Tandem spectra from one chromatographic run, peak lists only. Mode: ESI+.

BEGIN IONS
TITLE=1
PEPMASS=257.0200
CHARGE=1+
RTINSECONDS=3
111.089 100
140.068 25
189.032 25
202.083 6
251.010 6
END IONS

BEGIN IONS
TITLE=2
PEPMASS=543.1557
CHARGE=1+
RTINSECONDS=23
159.028 100
174.039 5
275.075 17
290.085 2
291.069 15
END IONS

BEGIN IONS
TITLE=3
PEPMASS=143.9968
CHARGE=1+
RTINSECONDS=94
84.960 100
97.007 8
102.970 20
117.070 4
120.024 30
120.981 6
121.966 3
122.019 27
END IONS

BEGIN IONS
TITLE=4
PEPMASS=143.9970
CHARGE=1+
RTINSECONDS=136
56.965 3
78.997 3
84.960 100
97.008 12
102.013 2
102.970 20
120.024 36
120.981 7
121.966 8
122.019 43
END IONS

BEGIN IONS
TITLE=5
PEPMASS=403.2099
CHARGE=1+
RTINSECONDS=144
56.008 5
70.993 5
72.081 6
86.097 10
277.859 7
403.209 100
END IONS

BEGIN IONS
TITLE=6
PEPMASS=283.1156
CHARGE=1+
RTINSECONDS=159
85.065 11
136.076 10
177.817 7
239.095 12
283.115 100
END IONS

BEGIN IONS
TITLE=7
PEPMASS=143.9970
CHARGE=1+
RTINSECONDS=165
60.958 3
78.997 3
84.960 100
97.008 15
102.970 18
120.024 43
120.981 3
121.966 11
122.019 49
128.062 3
END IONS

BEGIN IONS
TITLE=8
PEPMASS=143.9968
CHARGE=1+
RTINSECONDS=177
60.958 3
78.997 2
84.960 100
97.008 14
102.013 4
102.970 18
120.024 47
120.981 4
121.966 17
122.019 52
END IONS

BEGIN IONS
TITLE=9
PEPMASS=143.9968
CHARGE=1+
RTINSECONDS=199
78.997 3
84.960 100
97.008 18
102.013 3
102.970 17
117.070 7
120.024 39
120.980 3
121.966 12
122.019 62
END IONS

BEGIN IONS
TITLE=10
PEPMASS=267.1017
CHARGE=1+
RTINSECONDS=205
68.892 8
107.049 53
157.061 16
207.080 14
221.096 72
225.091 63
226.094 12
249.091 100
249.148 49
249.184 11
END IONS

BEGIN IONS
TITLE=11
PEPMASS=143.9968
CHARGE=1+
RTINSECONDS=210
60.958 8
79.018 4
84.960 100
97.007 15
98.060 3
102.013 3
102.970 19
120.023 48
121.966 23
122.019 65
END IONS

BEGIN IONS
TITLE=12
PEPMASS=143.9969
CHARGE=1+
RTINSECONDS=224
60.958 4
79.018 3
84.960 100
97.008 17
102.970 10
103.054 4
120.023 34
120.981 3
121.966 22
122.019 56
END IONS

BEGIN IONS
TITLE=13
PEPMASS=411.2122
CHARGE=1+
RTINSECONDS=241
62.982 27
95.066 3
225.108 3
411.209 100
END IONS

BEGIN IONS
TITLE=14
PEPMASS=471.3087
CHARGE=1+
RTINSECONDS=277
147.119 6
358.419 8
397.793 7
434.047 8
453.334 10
471.305 100
END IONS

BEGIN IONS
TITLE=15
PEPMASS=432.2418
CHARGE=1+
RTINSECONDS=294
193.844 4
203.179 4
220.250 4
283.954 4
373.203 8
391.215 16
409.225 70
427.237 100
428.241 8
END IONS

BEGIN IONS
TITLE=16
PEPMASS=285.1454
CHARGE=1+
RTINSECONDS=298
56.028 6
126.133 8
220.907 10
239.893 8
285.145 100
END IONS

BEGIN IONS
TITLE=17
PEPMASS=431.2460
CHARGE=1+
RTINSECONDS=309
64.037 9
95.086 10
109.101 9
264.089 10
297.939 9
413.233 14
431.245 100
END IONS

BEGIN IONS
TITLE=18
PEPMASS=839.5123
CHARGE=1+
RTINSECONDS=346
218.004 6
409.182 9
411.197 100
412.198 12
427.193 7
429.209 92
430.209 6
462.662 6
686.785 7
755.223 6
END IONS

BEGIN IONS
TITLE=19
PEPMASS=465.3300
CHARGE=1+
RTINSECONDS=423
64.961 4
251.294 5
294.314 29
465.335 100
END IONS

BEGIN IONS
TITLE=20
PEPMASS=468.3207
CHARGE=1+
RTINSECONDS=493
172.049 6
284.267 4
303.803 5
319.261 25
468.320 100
END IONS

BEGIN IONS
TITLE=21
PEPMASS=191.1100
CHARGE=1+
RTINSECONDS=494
57.914 8
119.103 12
123.940 10
149.023 22
149.071 14
149.082 13
150.066 10
163.112 11
173.082 13
191.107 100
END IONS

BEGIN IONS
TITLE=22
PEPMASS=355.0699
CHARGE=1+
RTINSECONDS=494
73.047 31
77.005 8
91.057 100
93.037 19
95.016 32
117.073 10
131.089 9
268.979 11
285.009 40
355.071 30
END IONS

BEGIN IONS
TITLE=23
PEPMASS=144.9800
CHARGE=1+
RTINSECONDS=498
62.929 21
103.955 13
120.965 3
121.966 100
144.982 4
END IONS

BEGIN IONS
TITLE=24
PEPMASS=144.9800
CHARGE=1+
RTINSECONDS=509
62.929 23
103.955 13
120.965 3
121.966 100
144.982 4
END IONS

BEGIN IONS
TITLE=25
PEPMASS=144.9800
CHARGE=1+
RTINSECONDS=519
62.929 18
103.956 15
120.965 2
121.966 100
144.982 5
END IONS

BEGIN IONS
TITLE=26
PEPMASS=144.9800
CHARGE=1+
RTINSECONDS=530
62.929 19
103.956 14
120.965 3
121.966 100
144.982 5
END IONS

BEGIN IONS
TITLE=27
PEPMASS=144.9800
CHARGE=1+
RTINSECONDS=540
62.929 18
103.955 13
120.965 4
121.966 100
144.982 5
END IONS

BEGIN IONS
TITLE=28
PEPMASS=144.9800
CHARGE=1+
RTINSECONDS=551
62.929 20
103.955 14
120.965 4
121.966 100
144.982 4
END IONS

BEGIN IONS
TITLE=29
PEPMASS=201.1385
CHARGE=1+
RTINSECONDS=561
57.929 2
201.138 100
END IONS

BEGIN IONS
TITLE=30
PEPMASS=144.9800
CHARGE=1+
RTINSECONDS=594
62.929 19
103.956 15
121.966 100
144.982 2
END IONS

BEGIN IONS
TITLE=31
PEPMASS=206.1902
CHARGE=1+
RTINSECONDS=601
103.944 2
115.964 49
133.974 13
156.991 2
165.990 3
172.021 2
184.002 8
206.190 100
END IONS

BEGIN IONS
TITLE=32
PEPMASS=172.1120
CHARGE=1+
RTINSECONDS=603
72.045 5
89.071 9
116.972 4
172.112 100
END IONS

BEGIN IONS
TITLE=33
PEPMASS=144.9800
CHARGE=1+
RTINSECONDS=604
62.929 20
103.955 11
121.966 100
144.982 2
END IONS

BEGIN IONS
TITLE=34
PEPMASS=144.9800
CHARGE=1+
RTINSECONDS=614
62.929 19
103.956 15
121.966 100
144.982 3
END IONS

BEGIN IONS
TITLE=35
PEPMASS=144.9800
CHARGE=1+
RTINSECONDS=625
62.929 15
103.955 13
121.966 100
144.982 2
END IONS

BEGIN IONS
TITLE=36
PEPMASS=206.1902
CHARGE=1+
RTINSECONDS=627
75.980 1
115.964 39
133.975 14
134.097 2
184.001 2
206.190 100
END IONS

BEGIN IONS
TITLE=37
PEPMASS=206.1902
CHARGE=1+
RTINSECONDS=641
79.898 2
115.964 45
133.975 14
165.991 3
184.002 3
206.190 100
END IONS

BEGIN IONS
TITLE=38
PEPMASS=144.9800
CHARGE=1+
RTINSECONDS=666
62.929 16
103.956 12
120.965 3
121.966 100
144.981 7
END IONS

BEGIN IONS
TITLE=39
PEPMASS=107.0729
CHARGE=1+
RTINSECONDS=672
58.141 6
59.975 8
68.834 7
107.073 100
END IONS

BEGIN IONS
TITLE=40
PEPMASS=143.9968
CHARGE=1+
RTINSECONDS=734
62.929 11
78.997 5
84.960 100
97.008 18
102.970 18
103.955 7
120.024 47
120.965 8
121.966 58
122.019 79
END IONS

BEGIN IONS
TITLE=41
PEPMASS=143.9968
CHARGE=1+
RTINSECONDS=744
83.930 4
84.960 100
97.008 11
102.948 7
102.970 16
120.024 32
120.981 5
121.966 10
122.019 41
125.964 4
END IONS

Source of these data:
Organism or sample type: Rattus
Acquired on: Q Exactive
Preparation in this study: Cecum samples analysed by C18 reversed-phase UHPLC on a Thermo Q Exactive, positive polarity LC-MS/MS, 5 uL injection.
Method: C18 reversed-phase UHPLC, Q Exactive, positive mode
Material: cecum
Study: SEED - Rat Cecum
Accession: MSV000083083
